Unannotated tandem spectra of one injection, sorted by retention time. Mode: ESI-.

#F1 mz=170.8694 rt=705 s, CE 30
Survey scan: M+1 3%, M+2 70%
>60%: 126.8794

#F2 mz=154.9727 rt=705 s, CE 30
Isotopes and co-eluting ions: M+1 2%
>60%: 110.9827 | 5-25%: 66.9929; 154.9723

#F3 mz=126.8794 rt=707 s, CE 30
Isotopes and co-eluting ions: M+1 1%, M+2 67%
>60%: 126.8795 | <5%: 103.1631

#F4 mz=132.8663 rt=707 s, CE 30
>60%: 132.8663 | <5%: 50.7341; 71.1942; 75.8872; 84.7009; 87.5952; 100.6718

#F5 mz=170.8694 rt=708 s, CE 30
>60%: 126.8795

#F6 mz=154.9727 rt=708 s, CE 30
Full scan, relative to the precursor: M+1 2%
>60%: 110.9828 | 5-25%: 66.9930; 154.9726 | <5%: 96.9685

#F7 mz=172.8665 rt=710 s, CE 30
>60%: 128.8765

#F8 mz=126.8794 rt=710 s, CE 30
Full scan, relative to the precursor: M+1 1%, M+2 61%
>60%: 126.8795 | <5%: 59.5895; 64.5796; 73.1331; 78.6898; 108.8931; 122.5463

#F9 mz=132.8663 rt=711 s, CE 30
>60%: 132.8663 | <5%: 51.8869; 57.8876; 72.0254; 72.1560; 79.3028; 110.7805

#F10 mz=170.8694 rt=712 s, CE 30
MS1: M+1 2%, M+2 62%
>60%: 126.8795

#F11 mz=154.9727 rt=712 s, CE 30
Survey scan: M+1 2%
>60%: 110.9828 | 5-25%: 66.9930; 154.9729

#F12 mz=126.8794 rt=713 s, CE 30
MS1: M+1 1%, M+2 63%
>60%: 126.8795 | <5%: 70.5613; 82.9882; 112.4885

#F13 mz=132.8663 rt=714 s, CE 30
>60%: 132.8662 | <5%: 59.0401; 59.5624; 115.0024

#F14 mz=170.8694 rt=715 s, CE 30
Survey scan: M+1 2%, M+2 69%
>60%: 126.8795

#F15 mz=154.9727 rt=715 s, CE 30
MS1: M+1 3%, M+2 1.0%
>60%: 110.9828 | 5-25%: 66.9930; 154.9726 | <5%: 96.9681

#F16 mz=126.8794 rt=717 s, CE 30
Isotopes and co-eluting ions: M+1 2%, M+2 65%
>60%: 126.8796 | 5-25%: 52.3216; 84.6893 | <5%: 52.3979; 65.9545

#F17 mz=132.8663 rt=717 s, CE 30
>60%: 132.8662 | <5%: 64.2302; 67.8201; 71.0121; 85.9354; 110.3396

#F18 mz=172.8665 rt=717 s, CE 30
>60%: 128.8764

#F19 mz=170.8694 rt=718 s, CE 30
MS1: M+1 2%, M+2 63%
>60%: 126.8795

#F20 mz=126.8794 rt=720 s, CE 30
>60%: 126.8795 | 5-25%: 61.0772 | <5%: 54.0484

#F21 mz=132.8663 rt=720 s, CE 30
>60%: 132.8663 | <5%: 55.4922; 58.5752; 67.6536; 74.3195; 115.0021

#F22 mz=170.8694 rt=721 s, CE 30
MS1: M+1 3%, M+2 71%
>60%: 126.8795

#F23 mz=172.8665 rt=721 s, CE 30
>60%: 128.8765

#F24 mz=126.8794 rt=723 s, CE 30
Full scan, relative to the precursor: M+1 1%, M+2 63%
>60%: 126.8795 | 5-25%: 65.5120; 68.3207; 70.1393; 102.6543; 104.0133; 111.8269; 122.6150 | <5%: 103.6929

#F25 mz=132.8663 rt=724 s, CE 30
>60%: 132.8662 | <5%: 61.6382; 65.6973; 85.0554; 85.1410; 93.3194

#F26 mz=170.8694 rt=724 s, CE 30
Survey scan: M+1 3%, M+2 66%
>60%: 126.8794

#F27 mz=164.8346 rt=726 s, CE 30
>60%: 164.8346 | 5-25%: 136.9306

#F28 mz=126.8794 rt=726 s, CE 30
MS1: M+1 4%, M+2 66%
>60%: 126.8793 | 5-25%: 55.3312; 64.1190; 86.7885; 96.0188

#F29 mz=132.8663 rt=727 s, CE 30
>60%: 132.8662 | <5%: 97.3957; 109.5482

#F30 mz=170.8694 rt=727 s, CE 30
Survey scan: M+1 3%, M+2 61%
>60%: 126.8794

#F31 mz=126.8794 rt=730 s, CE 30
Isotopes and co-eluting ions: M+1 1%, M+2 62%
>60%: 126.8796 | 5-25%: 125.8718

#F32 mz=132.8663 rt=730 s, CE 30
>60%: 132.8662 | <5%: 56.4866; 57.8717; 61.9479

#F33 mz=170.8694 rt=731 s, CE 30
>60%: 126.8795

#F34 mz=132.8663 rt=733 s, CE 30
>60%: 132.8662 | <5%: 61.6031; 69.2715; 74.2004; 86.0501

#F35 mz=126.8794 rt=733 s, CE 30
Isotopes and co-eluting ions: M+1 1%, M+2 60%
>60%: 126.8794 | 5-25%: 89.9570; 96.8618; 108.1211

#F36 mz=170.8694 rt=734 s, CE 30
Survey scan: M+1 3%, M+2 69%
>60%: 126.8794

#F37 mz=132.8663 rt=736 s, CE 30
>60%: 132.8662 | <5%: 54.5076; 74.7678; 102.9474

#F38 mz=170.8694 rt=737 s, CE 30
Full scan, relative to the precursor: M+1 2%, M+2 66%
>60%: 126.8795

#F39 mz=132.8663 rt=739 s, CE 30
>60%: 132.8662 | <5%: 51.1144; 56.2588; 57.3701; 58.0076; 81.4024; 108.1858

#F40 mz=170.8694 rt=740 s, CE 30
>60%: 126.8794

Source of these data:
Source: Homo sapiens
Mass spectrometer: Thermo Q Exactive Plus Orbitrap
Sample: time: time point 2; method: HILIC, negative mode; material: jejunum lumen supernatant; factor: Time point 2
Project: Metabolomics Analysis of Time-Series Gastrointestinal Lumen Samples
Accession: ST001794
